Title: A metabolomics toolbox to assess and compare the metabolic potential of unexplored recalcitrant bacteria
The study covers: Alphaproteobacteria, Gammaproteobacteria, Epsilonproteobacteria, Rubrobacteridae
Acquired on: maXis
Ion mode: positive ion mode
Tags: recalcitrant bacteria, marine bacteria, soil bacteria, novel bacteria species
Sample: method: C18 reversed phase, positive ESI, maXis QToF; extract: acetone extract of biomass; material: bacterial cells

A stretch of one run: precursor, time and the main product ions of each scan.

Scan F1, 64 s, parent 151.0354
<productMz>66.0187 67.0198 68.0161 68.9821 69.9832 70.9796 82.0137 83.0148 84.0113 86.9926 96.9884 100.0245 110.0088 111.0103 112.0068 114.9881 128.0196 129.0211</productMz>
<height>459 64 50 801 121 108 291 48 48 186 129 37 1000 189 117 43 356 54</height>

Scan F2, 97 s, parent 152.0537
<productMz>110.0350 135.0305 152.0571</productMz>
<height>168 461 1000</height>

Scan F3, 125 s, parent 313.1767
<productMz>70.0651 96.0808 255.1345 256.1373</productMz>
<height>39 423 1000 134</height>

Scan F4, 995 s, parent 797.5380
<productMz>81.0698 195.0027 603.5293 625.5137 797.5278</productMz>
<height>57 1000 77 53 227</height>

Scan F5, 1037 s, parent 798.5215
<productMz>195.0030 196.0066 603.5325 625.5178</productMz>
<height>1000 39 69 32</height>

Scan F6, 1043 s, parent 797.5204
<productMz>195.0032 603.5357 625.5170 797.5295</productMz>
<height>1000 61 37 207</height>

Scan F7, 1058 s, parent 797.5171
<productMz>95.0856 195.0030 196.0065 603.5358 604.5374 625.5147 797.5290</productMz>
<height>33 1000 63 44 32 74 179</height>

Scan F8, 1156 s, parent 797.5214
<productMz>69.0700 195.0030 196.0065 603.5355 604.5376 625.5174 797.5305</productMz>
<height>23 1000 36 66 23 51 191</height>

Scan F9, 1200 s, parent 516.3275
<productMz>516.3268</productMz>
<height>1000</height>

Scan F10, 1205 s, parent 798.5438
<productMz>69.0696 81.0698 83.0854 195.0031 196.0065 248.0652 603.5333 604.5386 625.5164 626.5208 734.4699 798.5333</productMz>
<height>24 22 22 1000 37 34 66 25 51 22 41 119</height>

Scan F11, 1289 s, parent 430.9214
<productMz>90.9769 158.9647 226.9520 227.9562 429.3199</productMz>
<height>649 887 1000 55 371</height>

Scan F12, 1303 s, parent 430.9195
<productMz>90.9767 158.9643 159.9682 226.9517 429.3189</productMz>
<height>771 795 49 1000 289</height>

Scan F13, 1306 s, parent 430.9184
<productMz>90.9767 158.9644 226.9520 429.3200</productMz>
<height>794 914 1000 298</height>

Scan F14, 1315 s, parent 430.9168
<productMz>90.9769 158.9646 226.9521 429.3198</productMz>
<height>590 933 1000 254</height>

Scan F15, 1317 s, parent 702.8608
<productMz>90.9766 158.9636 226.9520 227.9560 294.9382 362.9272 430.9138</productMz>
<height>350 85 1000 39 78 232 75</height>

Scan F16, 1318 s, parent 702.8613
<productMz>90.9767 158.9646 226.9520 294.9394 362.9271 430.9160</productMz>
<height>336 54 1000 118 268 72</height>

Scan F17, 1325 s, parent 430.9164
<productMz>90.9769 158.9644 226.9519 227.9557 429.3193</productMz>
<height>724 826 1000 39 196</height>

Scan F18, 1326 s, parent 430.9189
<productMz>90.9768 158.9645 226.9518 227.9555 429.3188</productMz>
<height>632 836 1000 33 209</height>

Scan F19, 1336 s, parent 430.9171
<productMz>90.9767 158.9644 226.9519 227.9539 429.3204</productMz>
<height>601 932 1000 38 234</height>

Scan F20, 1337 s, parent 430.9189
<productMz>90.9768 158.9642 226.9522 227.9553 429.3199</productMz>
<height>665 826 1000 28 179</height>

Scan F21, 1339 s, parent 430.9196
<productMz>90.9767 158.9643 226.9519 227.9555 429.3197</productMz>
<height>722 828 1000 55 178</height>

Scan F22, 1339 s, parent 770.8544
<productMz>90.9769 158.9645 195.0033 226.9522 294.9398 362.9263 430.9144</productMz>
<height>478 73 43 1000 131 387 206</height>

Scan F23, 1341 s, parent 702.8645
<productMz>90.9768 158.9641 226.9514 227.9562 294.9393 362.9266 430.9135</productMz>
<height>367 67 1000 35 110 251 88</height>

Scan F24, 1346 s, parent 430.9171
<productMz>90.9767 158.9643 226.9515 227.9556 429.3186</productMz>
<height>699 933 1000 34 175</height>

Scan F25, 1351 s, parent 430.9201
<productMz>90.9767 158.9642 226.9518 227.9561 429.3193</productMz>
<height>666 871 1000 36 185</height>

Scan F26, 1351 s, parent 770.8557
<productMz>90.9766 158.9639 226.9519 227.9560 294.9396 362.9273 430.9144</productMz>
<height>499 117 1000 48 132 369 239</height>

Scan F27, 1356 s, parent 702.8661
<productMz>90.9770 158.9653 226.9518 227.9540 294.9387 362.9272 430.9139</productMz>
<height>393 67 1000 36 68 287 86</height>

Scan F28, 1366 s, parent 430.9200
<productMz>90.9767 158.9644 226.9517 429.3184</productMz>
<height>637 880 1000 176</height>

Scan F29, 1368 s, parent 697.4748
<productMz>120.0030 226.9523 667.4609 668.4644 697.4733</productMz>
<height>84 54 274 134 1000</height>

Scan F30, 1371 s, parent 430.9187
<productMz>90.9765 158.9642 226.9514 227.9543 429.3195</productMz>
<height>646 759 1000 42 137</height>

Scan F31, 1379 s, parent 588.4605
<productMz>90.9766 226.9522 265.9621 348.2527 588.4594</productMz>
<height>77 127 84 55 1000</height>

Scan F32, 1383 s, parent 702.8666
<productMz>90.9769 158.9644 226.9516 227.9564 294.9383 362.9268 430.9131</productMz>
<height>417 61 1000 45 86 271 85</height>

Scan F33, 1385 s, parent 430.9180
<productMz>90.9768 158.9643 226.9520 227.9556 429.3191</productMz>
<height>611 796 1000 56 190</height>

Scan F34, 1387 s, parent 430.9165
<productMz>90.9766 158.9644 226.9518 227.9565 429.3191</productMz>
<height>742 731 1000 53 178</height>

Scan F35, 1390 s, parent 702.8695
<productMz>90.9766 158.9639 226.9518 227.9546 294.9395 362.9267 430.9159</productMz>
<height>316 67 1000 34 101 237 74</height>

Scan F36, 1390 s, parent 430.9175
<productMz>90.9767 158.9642 226.9520 227.9548 429.3188</productMz>
<height>708 871 1000 39 175</height>

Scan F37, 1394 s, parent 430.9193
<productMz>90.9767 158.9641 226.9515 227.9555 429.3196</productMz>
<height>766 815 1000 40 152</height>

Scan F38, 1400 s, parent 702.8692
<productMz>90.9770 158.9643 226.9520 227.9556 294.9395 362.9268 430.9156</productMz>
<height>384 99 1000 29 92 313 96</height>

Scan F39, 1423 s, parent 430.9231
<productMz>90.9768 158.9643 226.9521 227.9561 429.3184</productMz>
<height>642 828 1000 50 227</height>

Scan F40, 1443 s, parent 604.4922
<productMz>85.9974 90.9765 129.9874 158.9645 197.9750 226.9513 265.9627 266.9627 604.4909</productMz>
<height>94 215 231 83 103 507 1000 53 293</height>

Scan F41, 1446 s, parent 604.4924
<productMz>85.9976 90.9771 129.9876 158.9641 197.9755 226.9519 265.9630 604.4919</productMz>
<height>100 237 179 80 101 611 1000 546</height>

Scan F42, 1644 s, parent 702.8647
<productMz>90.9768 158.9648 226.9518 288.9227 294.9395 362.9270 430.9158</productMz>
<height>373 93 1000 41 73 199 55</height>

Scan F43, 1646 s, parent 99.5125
<productMz>55.9344 57.9347 59.9301 72.9371 77.9989 78.9991 79.9967 81.9371 82.9966 83.9967 87.0042 88.0043 89.0020 96.0098 97.0097 98.0074</productMz>
<height>61 190 114 599 404 221 94 195 174 58 1000 401 247 223 363 198</height>

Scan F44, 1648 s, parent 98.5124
<productMz>55.9346 57.9350 59.9299 68.9939 70.9421 72.9373 74.9371 77.9988 78.9989 81.9376 82.9967 87.0041 88.0045 89.0023 96.0097 97.0001 97.0098</productMz>
<height>75 76 47 45 37 417 33 332 56 185 148 1000 197 61 206 29 138</height>

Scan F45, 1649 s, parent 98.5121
<productMz>55.9342 57.9345 68.9935 72.9370 77.9986 78.9990 81.9372 82.9963 86.0063 87.0039 88.0042 89.0020 90.9481 96.0094 97.0098</productMz>
<height>89 62 46 487 419 62 213 131 32 1000 145 34 39 216 109</height>

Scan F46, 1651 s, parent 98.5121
<productMz>55.9343 57.9348 68.9932 72.9371 77.9986 78.9984 81.9375 82.9964 83.9963 86.0059 87.0040 88.0041 89.0015 90.9475 96.0095 96.9998 97.0098</productMz>
<height>53 28 55 296 323 35 130 151 23 55 1000 87 26 25 174 36 77</height>

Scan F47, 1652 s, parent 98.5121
<productMz>55.9343 68.9934 72.9370 77.9987 78.9986 81.9377 82.9963 86.0063 87.0040 88.0046 89.0017 96.0095 97.0001 97.0093</productMz>
<height>35 67 291 391 44 103 177 45 1000 91 26 176 33 90</height>

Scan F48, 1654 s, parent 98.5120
<productMz>55.9341 68.9931 72.9369 77.0012 77.9987 78.9994 81.9374 82.9964 86.0062 87.0040 88.0044 96.0096 97.0095</productMz>
<height>48 63 297 24 416 45 124 186 35 1000 91 202 48</height>

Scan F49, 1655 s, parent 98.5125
<productMz>55.9342 68.9936 70.9418 72.9370 77.0008 77.9987 78.9992 81.9374 82.9966 86.0066 87.0041 88.0045 89.0023 90.9479 96.0097 96.9998 97.0101</productMz>
<height>47 71 21 265 23 444 38 111 192 70 1000 66 23 25 187 37 49</height>

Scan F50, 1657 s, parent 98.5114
<productMz>55.9343 68.9937 70.9413 72.9373 77.0014 77.9986 78.9992 81.9373 82.9963 86.0065 87.0041 88.0043 90.9478 96.0095 97.0001 97.0098</productMz>
<height>93 44 27 334 25 363 26 155 102 61 1000 72 26 206 30 53</height>

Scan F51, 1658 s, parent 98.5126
<productMz>55.9343 57.9346 68.9932 72.9371 77.0010 77.9987 81.9375 82.9964 86.0061 87.0040 88.0043 89.0019 90.9474 96.0096 97.0090</productMz>
<height>88 29 55 484 27 428 184 179 32 1000 68 32 37 229 52</height>

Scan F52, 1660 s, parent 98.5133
<productMz>55.9344 68.9934 72.9371 77.9986 78.9990 81.9375 82.9967 86.0063 87.0040 88.0043 89.0019 96.0095 97.0000 97.0094</productMz>
<height>40 38 312 383 22 138 151 30 1000 40 25 188 43 55</height>

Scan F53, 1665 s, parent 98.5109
<productMz>55.9342 68.9935 72.9370 77.9987 81.9374 82.9965 86.0067 87.0039 88.0043 90.9480 96.0096 96.9997 97.0096</productMz>
<height>74 61 453 372 262 199 46 1000 52 52 240 31 44</height>

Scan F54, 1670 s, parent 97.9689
<productMz>55.9342 68.9934 72.9371 77.9987 78.9981 81.9372 82.9962 86.0067 87.0040 88.0044 96.0093</productMz>
<height>98 59 390 427 29 192 173 55 1000 64 190</height>

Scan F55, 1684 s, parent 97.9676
<productMz>55.9342 68.9936 72.9372 77.9985 81.9372 82.9964 86.0065 87.0039 88.0048 96.0101</productMz>
<height>74 45 327 331 142 100 49 1000 79 185</height>

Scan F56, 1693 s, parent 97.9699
<productMz>72.9367 77.9987 79.0173 81.9369 82.9964 86.0060 87.0038 88.0045 96.0093</productMz>
<height>193 247 45 129 120 73 1000 64 252</height>
